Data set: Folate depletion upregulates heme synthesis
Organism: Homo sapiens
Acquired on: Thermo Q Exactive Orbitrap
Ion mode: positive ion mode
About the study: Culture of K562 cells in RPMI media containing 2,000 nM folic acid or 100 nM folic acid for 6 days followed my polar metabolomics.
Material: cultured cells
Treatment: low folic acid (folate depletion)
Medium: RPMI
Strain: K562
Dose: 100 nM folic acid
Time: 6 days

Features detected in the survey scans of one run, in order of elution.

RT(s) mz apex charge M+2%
11 144.982 3.4e5 - -
16 139.123 9.3e5 - -
19 113.108 4.8e5 - -
19 119.086 1.1e5 - -
22 75.100 4.1e5 - -
25 130.159 1.3e6 - -
25 167.155 1.9e5 - -
31 139.123 9.4e5 - -
33 130.159 1.4e6 - -
39 119.086 1.1e5 - -
48 128.954 5.8e5 - -
52 139.123 7.1e5 - -
52 75.100 2.7e5 - -
57 75.100 2.6e5 - -
58 124.087 4.1e5 - -
58 339.312 2.8e5 - -
60 113.108 2.8e5 - -
73 139.123 6.5e5 - -
79 124.087 4.1e5 - -
79 119.086 1.0e5 - -
84 146.165 4.3e5 - -
90 237.196 7.2e5 - -
90 211.181 2.3e5 - -
95 577.519 1.5e6 1 -
95 887.564 1.1e6 - -
95 625.519 1.0e6 - -
95 885.548 8.3e5 - -
95 653.550 5.9e5 - -
95 651.534 4.4e5 - -
97 904.591 1.5e6 1 -
97 790.571 1.4e6 - -
97 776.556 1.3e6 1 -
97 858.599 1.2e6 - -
97 885.369 1.2e6 - -
97 774.542 1.0e6 1 -
97 788.545 9.8e5 - -
97 902.395 8.6e5 - -
97 603.535 7.9e5 - -
97 702.541 7.8e5 - -
97 882.600 7.4e5 - -
